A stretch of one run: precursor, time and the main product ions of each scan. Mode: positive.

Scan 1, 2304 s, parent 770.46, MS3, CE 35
<peaks>
753.48 999
752.75 475
736.14 49
735.47 90
718.43 40
708.30 49
706.61 117
640.30 209
639.43 83
623.16 96
622.31 120
528.29 45
527.61 45
525.42 58
511.45 108
484.13 52
442.37 63
205.95 47
</peaks>

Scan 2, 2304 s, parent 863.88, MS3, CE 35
<peaks>
854.16 401
852.31 999
848.64 468
846.37 359
840.14 733
839.30 417
831.64 424
825.97 453
820.18 902
804.44 396
788.14 304
786.76 582
780.68 460
777.35 400
770.65 374
737.77 483
682.86 414
534.37 312
</peaks>

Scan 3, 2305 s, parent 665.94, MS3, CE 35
<peaks>
649.39 162
648.13 999
643.74 170
621.28 102
620.67 96
619.95 127
615.87 305
609.34 186
608.27 207
601.98 214
596.39 216
587.96 286
586.23 86
574.38 113
541.24 125
531.71 100
428.44 91
250.16 155
</peaks>

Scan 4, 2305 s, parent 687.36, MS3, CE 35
<peaks>
670.41 306
669.43 577
652.39 83
651.47 111
590.72 167
540.33 999
523.19 211
505.50 51
503.18 62
486.13 72
453.15 66
429.34 156
412.25 510
395.06 62
384.22 90
339.12 79
313.28 171
295.21 67
</peaks>

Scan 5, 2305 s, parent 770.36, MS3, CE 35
<peaks>
753.37 999
752.52 114
736.57 302
735.06 40
704.93 76
657.56 92
655.59 72
640.30 118
623.36 51
622.26 39
593.31 50
510.40 67
476.58 115
458.22 46
454.13 43
442.36 36
342.99 22
333.81 16
</peaks>

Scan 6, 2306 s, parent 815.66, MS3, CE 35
<peaks>
806.31 420
804.78 376
792.21 236
782.76 445
778.03 999
776.76 333
766.40 134
757.71 246
750.96 145
744.87 232
732.89 140
724.55 205
719.17 139
713.60 184
673.25 152
624.57 295
622.66 223
610.23 248
</peaks>

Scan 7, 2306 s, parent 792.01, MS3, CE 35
<peaks>
780.61 212
777.36 292
766.87 293
759.20 535
755.23 324
754.23 999
748.38 333
744.66 216
742.62 277
739.54 186
726.83 285
720.35 299
716.14 270
711.54 293
706.90 793
591.40 290
574.49 226
544.88 298
</peaks>

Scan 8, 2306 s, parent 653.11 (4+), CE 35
<peaks>
1998.14 84
1996.10 122
1988.36 131
1981.44 178
1973.72 60
1962.42 38
1911.11 33
1882.60 120
815.71 999
810.18 34
792.06 841
786.03 30
749.31 255
679.32 322
612.74 35
611.96 713
594.23 261
575.39 62
</peaks>

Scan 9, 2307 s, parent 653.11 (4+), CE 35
<peaks>
1994.11 169
1985.72 30
1965.39 34
1956.44 24
1950.25 80
1938.57 41
1870.32 48
816.72 25
815.82 999
793.14 26
792.10 786
749.49 246
679.43 232
615.67 33
612.09 649
607.70 27
594.24 251
575.30 50
</peaks>

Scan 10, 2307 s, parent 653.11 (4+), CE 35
<peaks>
1996.31 71
1993.45 87
1991.63 142
1989.52 192
1973.80 146
1956.42 180
1955.21 115
1953.72 241
1950.40 79
1947.70 237
1926.78 83
1797.91 128
815.74 948
791.97 999
749.26 268
679.29 256
611.96 509
594.18 225
</peaks>

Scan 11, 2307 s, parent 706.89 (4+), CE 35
<peaks>
1999.59 87
1996.62 143
1992.42 350
1975.11 103
1968.98 91
1961.19 196
1960.29 619
1929.43 999
977.28 101
887.47 950
863.72 979
821.00 292
812.12 128
750.99 395
694.61 161
690.75 76
665.75 871
648.04 394
</peaks>

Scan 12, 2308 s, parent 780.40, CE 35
<peaks>
767.16 97
752.16 66
750.20 239
749.52 999
747.06 760
742.65 156
736.24 49
735.38 71
720.48 37
718.67 45
717.37 450
713.03 35
710.99 34
693.71 65
675.75 34
651.96 51
594.35 66
551.15 37
</peaks>

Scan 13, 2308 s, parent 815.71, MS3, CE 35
<peaks>
804.30 158
790.29 326
782.80 670
778.14 999
776.88 242
745.07 367
739.33 291
712.82 356
707.08 250
706.43 393
704.79 200
673.27 188
649.40 200
624.36 176
610.12 282
574.47 217
483.80 160
428.67 227
</peaks>

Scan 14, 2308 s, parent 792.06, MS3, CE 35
<peaks>
777.84 199
776.89 190
766.81 293
758.92 999
754.22 794
753.32 240
749.21 246
748.32 376
735.20 216
726.82 204
721.20 280
715.12 194
706.61 178
704.64 157
687.54 303
656.30 209
631.92 244
527.46 200
</peaks>

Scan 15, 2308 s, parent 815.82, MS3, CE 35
<peaks>
790.48 326
784.55 266
782.80 999
779.27 238
778.66 217
778.03 800
777.00 320
768.68 413
759.47 366
739.81 231
737.82 259
728.92 533
712.73 752
706.97 218
706.25 620
673.97 444
525.36 232
428.43 197
</peaks>

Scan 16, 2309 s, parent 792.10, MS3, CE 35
<peaks>
782.69 606
759.39 431
758.61 247
754.58 999
752.83 516
749.23 202
735.57 196
722.48 260
721.26 369
706.59 272
704.84 253
679.73 237
669.93 271
658.22 191
624.58 283
613.99 391
574.79 427
560.45 199
</peaks>

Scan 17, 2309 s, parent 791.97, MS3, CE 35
<peaks>
778.17 731
777.06 374
774.60 340
766.57 303
762.75 464
761.90 737
758.77 356
753.12 999
747.44 468
739.29 317
711.73 337
704.81 304
699.45 687
643.08 582
613.94 587
574.60 415
549.93 349
389.18 596
</peaks>

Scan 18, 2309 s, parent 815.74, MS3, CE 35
<peaks>
806.24 215
795.85 234
791.85 139
783.36 196
781.31 105
777.93 999
768.55 221
762.78 173
758.65 253
744.96 117
733.19 120
728.81 122
725.97 110
720.27 101
718.59 126
706.66 476
690.09 129
543.04 125
</peaks>

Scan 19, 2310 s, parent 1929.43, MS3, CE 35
<peaks>
1927.65 901
1925.11 137
1923.86 53
1919.98 62
1919.06 213
1917.48 112
1915.63 74
1902.70 188
1900.60 632
1874.92 999
1865.12 146
1849.20 437
1839.17 121
1837.64 80
1829.75 337
1816.96 70
1759.81 229
1632.42 60
</peaks>

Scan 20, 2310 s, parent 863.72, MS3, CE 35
<peaks>
854.78 250
845.94 188
839.64 275
826.53 411
813.91 432
793.91 373
787.01 763
767.57 187
754.66 282
744.15 205
720.77 471
714.37 161
694.14 317
682.19 999
626.55 152
599.92 202
421.17 166
292.37 243
</peaks>

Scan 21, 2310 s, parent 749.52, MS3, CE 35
<peaks>
739.22 100
737.50 260
734.56 133
732.55 416
721.95 169
718.98 118
700.66 195
696.23 98
687.56 228
685.82 120
682.66 111
670.60 111
667.72 99
665.73 135
663.38 189
632.97 142
631.57 194
520.99 999
</peaks>

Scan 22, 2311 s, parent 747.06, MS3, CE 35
<peaks>
736.67 302
735.91 950
734.07 454
733.43 587
726.06 434
720.41 291
718.63 883
717.44 377
714.36 318
709.50 999
675.78 305
672.37 311
663.57 441
594.36 779
521.12 319
518.95 403
498.49 527
260.20 278
</peaks>

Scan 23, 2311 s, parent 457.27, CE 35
<peaks>
439.18 999
421.17 175
393.09 145
325.95 28
308.12 85
279.99 75
231.16 527
</peaks>

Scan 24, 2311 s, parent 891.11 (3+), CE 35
<peaks>
1996.16 309
1995.49 266
1994.09 607
1990.04 364
1973.48 282
1958.66 293
1914.94 261
1206.51 214
1200.93 280
1128.76 229
1100.68 356
1099.65 999
986.72 220
985.53 775
879.83 230
844.15 643
787.07 398
778.60 432
</peaks>

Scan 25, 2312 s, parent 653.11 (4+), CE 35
<peaks>
1993.21 78
1991.80 58
1975.03 285
1970.62 457
1968.52 58
1930.95 74
1863.53 115
1816.65 109
1800.66 52
816.43 61
815.73 999
792.04 960
749.24 290
679.32 367
612.04 622
606.59 74
594.20 215
575.32 59
</peaks>

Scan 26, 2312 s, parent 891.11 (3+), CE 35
<peaks>
1991.22 351
1976.68 221
1973.68 485
1946.29 340
1900.57 297
1206.52 256
1200.74 226
1192.39 327
1100.62 559
1099.52 999
986.63 218
985.55 679
844.16 496
787.76 357
786.91 397
778.66 520
759.30 256
733.71 287
</peaks>

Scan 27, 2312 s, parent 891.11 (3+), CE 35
<peaks>
1996.03 208
1973.59 999
1970.69 296
1962.81 226
1941.46 247
1935.10 477
1928.36 280
1924.38 350
1206.56 280
1200.86 432
1100.65 252
1099.56 851
985.64 745
843.95 313
835.67 388
786.80 199
778.48 318
733.55 196
</peaks>

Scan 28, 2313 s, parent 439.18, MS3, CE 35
<peaks>
421.07 538
410.60 15
393.11 298
376.38 19
307.99 197
279.94 134
231.04 999
209.27 13
197.07 16
</peaks>

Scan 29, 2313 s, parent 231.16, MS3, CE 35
<peaks>
213.09 859
185.18 730
131.96 306
85.97 25
71.87 999
</peaks>

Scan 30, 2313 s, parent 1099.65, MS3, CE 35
<peaks>
1083.60 39
1082.63 999
1081.54 533
1069.53 70
1065.63 17
1064.52 25
1047.41 34
1046.66 28
1039.44 18
909.32 26
888.71 50
828.19 71
810.21 33
759.59 160
741.36 73
689.22 22
410.24 23
393.33 26
</peaks>

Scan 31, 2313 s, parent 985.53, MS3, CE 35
<peaks>
968.59 215
967.79 697
950.63 241
949.67 127
933.55 91
925.58 106
907.49 210
887.37 56
760.74 43
759.46 999
696.42 84
680.41 44
673.00 62
662.31 136
643.44 138
620.44 84
442.20 87
424.20 85
</peaks>

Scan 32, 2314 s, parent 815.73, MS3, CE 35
<peaks>
805.58 232
804.62 440
783.06 480
781.60 329
779.24 204
778.01 999
771.93 985
767.54 342
757.43 648
745.22 573
739.58 334
721.58 190
706.94 269
698.90 401
659.57 183
642.15 278
624.56 506
499.29 207
</peaks>

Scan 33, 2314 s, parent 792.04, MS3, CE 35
<peaks>
772.85 566
766.96 797
766.30 471
764.07 277
759.47 838
754.02 279
753.19 999
749.02 585
729.94 454
702.29 225
630.23 649
624.70 517
614.05 436
591.21 351
574.42 752
524.49 239
432.43 462
428.40 235
</peaks>

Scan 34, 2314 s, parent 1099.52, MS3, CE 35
<peaks>
1082.67 999
1081.54 589
1069.78 56
1065.76 47
1064.88 86
1048.46 23
907.77 22
888.61 83
870.38 42
815.13 48
794.52 27
759.43 197
734.20 39
684.37 17
667.46 22
662.48 20
539.49 18
363.88 30
</peaks>

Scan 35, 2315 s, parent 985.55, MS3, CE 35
<peaks>
968.87 152
967.71 859
955.75 246
949.60 999
923.60 115
911.26 176
890.52 270
889.11 193
852.38 163
774.86 229
759.54 697
758.69 503
723.34 101
696.24 87
552.14 362
453.01 168
447.92 261
352.54 276
</peaks>

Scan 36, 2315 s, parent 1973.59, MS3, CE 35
<peaks>
1971.58 818
1955.02 106
1953.03 88
1951.60 147
1947.50 100
1945.94 337
1943.17 132
1941.03 100
1939.79 93
1932.00 153
1930.68 129
1927.23 170
1918.99 136
1891.27 103
1879.10 85
1873.14 97
1828.20 88
1790.69 999
</peaks>

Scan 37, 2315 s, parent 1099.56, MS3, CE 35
<peaks>
1082.57 999
1081.84 507
1064.55 105
1029.95 110
985.62 522
943.39 145
937.09 220
870.61 125
759.46 49
695.36 32
620.10 103
</peaks>

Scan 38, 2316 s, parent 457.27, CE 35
<peaks>
439.17 999
421.10 213
393.14 162
326.11 21
308.07 85
280.06 53
279.34 12
231.12 466
</peaks>

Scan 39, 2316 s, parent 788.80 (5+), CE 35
<peaks>
1976.33 232
1974.27 719
1961.89 266
1945.86 175
953.85 223
932.27 237
928.36 235
919.50 819
915.02 184
903.44 422
871.52 517
839.11 526
806.29 196
778.53 310
773.60 205
770.13 417
763.35 999
759.98 362
</peaks>

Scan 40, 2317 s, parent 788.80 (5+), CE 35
<peaks>
1985.72 159
1984.54 154
1974.53 146
1972.16 359
1968.44 999
953.80 187
928.46 265
919.26 547
914.88 204
903.34 336
871.26 560
839.12 439
778.36 208
773.53 215
770.03 223
763.30 765
759.84 227
723.70 150
</peaks>

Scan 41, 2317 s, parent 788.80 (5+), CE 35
<peaks>
1994.42 224
1992.76 352
1970.54 244
1965.11 455
932.29 326
928.46 417
919.49 923
903.53 695
896.28 202
871.48 840
839.07 612
806.44 196
778.50 295
773.57 228
770.26 273
763.48 999
759.93 400
723.34 243
</peaks>

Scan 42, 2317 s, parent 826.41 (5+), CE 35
<peaks>
1988.60 475
1978.02 331
1934.65 439
1001.03 197
979.11 241
950.73 330
950.04 160
918.43 875
886.64 372
886.02 656
853.38 697
816.11 325
807.33 999
801.04 842
797.56 249
779.91 151
770.55 426
756.93 174
</peaks>

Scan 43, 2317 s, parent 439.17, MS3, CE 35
<peaks>
421.23 726
393.11 323
308.06 114
280.04 238
231.11 999
213.13 16
132.01 21
</peaks>

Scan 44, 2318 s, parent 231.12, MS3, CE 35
<peaks>
213.04 999
203.24 160
185.00 498
132.05 493
71.97 921
</peaks>

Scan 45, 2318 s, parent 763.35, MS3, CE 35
<peaks>
745.84 698
745.00 725
740.54 185
730.56 190
729.20 355
724.85 109
723.05 999
719.37 217
662.09 106
597.30 90
555.40 220
497.20 250
491.95 144
460.34 132
441.97 102
415.29 158
372.33 96
232.21 364
</peaks>

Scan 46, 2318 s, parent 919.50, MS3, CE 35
<peaks>
908.66 224
905.86 398
904.70 999
902.28 198
900.96 244
899.97 645
886.88 562
869.15 152
819.45 185
801.73 247
778.48 420
755.16 477
719.89 186
717.91 156
660.12 111
553.27 198
494.31 118
330.17 107
</peaks>

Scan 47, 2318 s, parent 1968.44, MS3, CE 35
<peaks>
1962.96 115
1957.06 224
1955.03 88
1952.25 630
1949.13 302
1946.59 185
1942.26 89
1940.62 999
1923.69 239
1919.71 170
1914.33 85
1907.50 99
1906.13 111
1891.96 291
1889.65 191
1866.66 87
1847.85 88
1723.96 97
</peaks>

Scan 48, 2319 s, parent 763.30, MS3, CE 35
<peaks>
726.11 87
723.16 999
720.95 75
719.55 246
709.20 162
662.21 29
641.65 262
586.55 69
581.28 143
573.42 35
557.20 26
550.37 76
460.23 120
455.86 44
425.09 36
379.07 90
366.11 48
232.26 104
</peaks>

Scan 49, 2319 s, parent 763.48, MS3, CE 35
<peaks>
724.12 216
723.47 693
722.83 196
719.44 999
713.44 105
709.25 21
676.88 152
662.36 40
644.04 45
641.55 150
612.32 32
608.90 89
573.44 23
556.55 94
515.07 44
514.24 20
480.17 81
354.10 54
</peaks>

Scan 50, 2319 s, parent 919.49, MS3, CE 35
<peaks>
909.53 202
908.73 109
905.39 98
904.65 999
903.19 171
900.49 538
854.55 95
833.59 180
829.37 88
801.46 494
778.28 81
757.16 88
755.39 488
739.57 84
729.96 110
684.37 200
553.26 319
442.24 276
</peaks>

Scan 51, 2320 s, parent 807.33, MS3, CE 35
<peaks>
794.09 226
780.24 570
773.65 590
771.78 999
766.28 560
762.48 139
761.18 146
756.83 461
755.72 427
752.07 576
724.40 198
673.69 151
593.53 201
540.87 151
420.29 244
390.43 563
284.28 338
258.03 163
</peaks>

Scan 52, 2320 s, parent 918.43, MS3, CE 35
<peaks>
904.65 111
903.34 212
898.75 373
888.42 153
882.57 97
807.54 999
802.26 253
787.50 189
781.65 127
780.60 141
779.68 182
682.41 109
649.48 122
601.96 389
474.88 120
464.26 101
434.16 104
420.47 143
</peaks>

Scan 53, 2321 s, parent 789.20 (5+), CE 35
<peaks>
1992.21 456
1960.22 264
1954.32 231
1936.38 243
953.94 224
932.17 236
928.36 363
919.44 999
903.46 376
871.49 756
839.12 539
806.18 250
778.53 287
773.59 451
770.00 331
763.32 811
760.16 418
723.56 367
</peaks>

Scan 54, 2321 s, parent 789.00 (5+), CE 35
<peaks>
1982.23 217
1978.92 374
1967.68 225
1911.98 618
964.08 224
932.09 264
928.09 346
923.73 311
919.28 947
903.24 580
871.41 958
839.17 787
778.29 260
773.53 546
769.96 452
763.29 999
760.01 642
723.33 342
</peaks>

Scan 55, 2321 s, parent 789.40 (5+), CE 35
<peaks>
1979.53 147
1973.93 132
954.09 324
932.21 312
928.54 279
923.98 137
919.48 666
914.98 145
903.45 715
871.57 615
839.19 542
806.32 169
778.54 455
773.55 284
770.14 338
763.46 999
760.22 510
723.32 259
</peaks>

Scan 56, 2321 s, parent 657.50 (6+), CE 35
<peaks>
1997.14 325
1960.92 193
1957.45 285
1952.73 210
1927.09 567
1916.96 414
868.29 289
827.91 199
763.37 340
760.31 853
755.28 202
735.75 538
723.73 999
723.07 760
709.24 327
644.83 289
636.31 680
608.50 463
</peaks>

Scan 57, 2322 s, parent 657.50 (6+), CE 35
<peaks>
1994.51 113
1980.85 191
1938.64 128
1914.80 133
1900.22 239
886.92 161
868.20 138
827.99 172
763.27 190
760.22 629
755.16 175
735.66 457
723.36 999
709.27 182
677.10 97
644.73 271
636.17 409
608.43 256
</peaks>

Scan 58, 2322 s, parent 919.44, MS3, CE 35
<peaks>
908.52 233
904.42 736
901.04 692
899.96 366
896.50 418
887.33 999
837.81 571
801.85 773
778.03 518
739.35 319
729.43 236
696.04 119
686.31 121
666.51 250
553.32 719
424.41 127
395.36 123
382.18 118
</peaks>

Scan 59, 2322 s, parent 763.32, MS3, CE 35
<peaks>
748.35 440
746.60 640
725.72 131
723.40 579
722.77 402
720.74 163
719.46 999
710.46 186
709.26 486
641.63 692
632.59 129
627.36 130
556.19 243
460.11 349
424.59 192
401.39 288
378.81 211
232.35 150
</peaks>

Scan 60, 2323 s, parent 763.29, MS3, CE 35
<peaks>
747.34 52
746.20 137
742.45 233
723.50 141
721.60 46
719.83 156
719.21 999
715.17 208
677.21 103
641.62 331
627.31 32
564.30 40
563.55 170
515.39 45
480.17 95
459.12 63
387.40 28
233.25 101
</peaks>

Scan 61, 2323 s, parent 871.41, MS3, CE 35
<peaks>
854.82 999
825.83 168
815.61 100
789.15 56
768.20 69
760.06 171
658.88 227
631.49 110
576.29 107
427.11 335
417.38 283
332.21 188
261.03 100
</peaks>

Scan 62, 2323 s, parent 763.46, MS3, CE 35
<peaks>
750.81 114
724.12 999
723.24 744
719.18 436
675.39 156
662.31 158
644.16 298
641.82 572
641.21 181
636.16 168
626.44 60
624.76 94
599.03 68
591.22 97
556.27 119
442.02 151
397.31 63
314.08 85
</peaks>

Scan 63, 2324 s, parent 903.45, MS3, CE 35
<peaks>
890.51 192
889.56 234
855.00 999
844.99 682
841.30 530
839.64 652
727.60 417
719.32 83
716.63 295
609.26 138
544.60 257
443.43 704
371.92 533
342.15 324
</peaks>

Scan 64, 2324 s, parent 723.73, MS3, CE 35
<peaks>
702.53 141
677.21 999
676.61 405
659.33 276
641.70 282
635.88 58
602.27 72
591.53 278
574.20 14
564.55 18
530.08 151
488.43 48
487.43 63
329.25 48
232.30 117
226.16 56
191.31 92
</peaks>

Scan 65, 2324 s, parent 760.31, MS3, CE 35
<peaks>
747.49 120
723.44 999
719.51 119
678.97 469
658.47 234
641.66 92
567.60 197
563.83 587
464.40 85
435.34 165
431.31 46
405.24 223
401.10 41
387.23 272
356.20 173
348.86 66
294.32 184
232.21 114
</peaks>

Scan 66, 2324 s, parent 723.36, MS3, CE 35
<peaks>
705.42 234
695.42 76
678.82 101
676.81 999
672.25 578
658.44 222
652.57 270
601.91 265
592.70 217
591.27 971
563.47 563
488.26 101
443.15 107
399.49 194
302.17 108
283.26 74
232.24 640
213.11 131
</peaks>

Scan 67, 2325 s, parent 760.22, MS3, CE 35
<peaks>
751.43 201
739.47 703
709.03 742
635.53 337
595.40 407
591.63 999
506.07 269
469.93 185
425.45 415
387.12 427
385.31 619
355.70 69
342.05 107
333.42 101
232.03 151
</peaks>

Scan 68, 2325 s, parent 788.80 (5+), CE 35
<peaks>
1994.91 311
1992.62 401
1989.28 175
1986.58 175
1974.95 270
932.09 233
928.10 369
919.69 418
919.09 330
903.27 308
871.36 619
839.19 562
806.36 227
778.26 303
773.65 333
769.93 305
763.33 999
759.91 316
</peaks>

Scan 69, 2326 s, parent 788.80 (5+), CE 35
<peaks>
1998.26 404
1996.40 203
1984.32 338
1954.38 203
953.89 367
932.10 211
928.12 278
919.25 945
914.81 228
903.41 402
871.35 586
839.03 707
778.30 277
773.57 418
769.96 268
763.36 999
759.93 345
723.50 300
</peaks>

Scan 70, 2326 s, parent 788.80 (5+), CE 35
<peaks>
1967.08 222
1950.03 398
954.02 224
932.39 259
928.27 327
919.49 780
915.39 167
904.11 139
903.35 440
871.40 773
839.18 572
778.50 325
773.74 332
770.23 304
763.42 999
760.09 263
723.95 139
723.27 180
</peaks>

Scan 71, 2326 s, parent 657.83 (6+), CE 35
<peaks>
1990.34 136
1984.04 320
1976.22 133
1949.28 398
1911.93 174
868.27 213
827.97 133
763.30 221
760.26 838
755.13 199
735.68 583
723.49 999
709.23 201
676.90 232
644.78 310
641.63 167
636.20 441
608.48 343
</peaks>

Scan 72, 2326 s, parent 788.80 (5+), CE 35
<peaks>
1999.76 142
1998.87 353
1992.03 429
1972.71 148
1937.34 210
928.76 154
919.41 493
903.72 226
871.81 328
871.03 178
839.24 543
806.34 175
778.56 332
773.80 181
763.54 999
760.56 288
759.83 201
723.52 283
</peaks>

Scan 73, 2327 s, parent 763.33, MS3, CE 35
<peaks>
748.19 426
740.39 141
723.37 999
721.30 44
719.42 599
709.58 228
644.79 284
628.11 63
591.71 89
586.38 51
563.58 77
539.34 93
488.10 40
443.08 72
401.03 78
313.11 36
277.69 53
233.17 51
</peaks>

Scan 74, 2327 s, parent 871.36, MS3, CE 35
<peaks>
855.64 772
854.79 999
822.82 670
806.20 213
788.90 307
778.55 112
771.45 110
723.37 89
716.57 370
629.90 526
591.41 169
573.80 86
427.34 317
426.43 400
416.94 93
399.00 279
340.01 149
258.20 95
</peaks>

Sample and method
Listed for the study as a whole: food metagenome, blank sample
Acquired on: LTQ-FT (Thermo Fisher Scientific)
This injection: food: Pork hum; organism: food metagenome
Title: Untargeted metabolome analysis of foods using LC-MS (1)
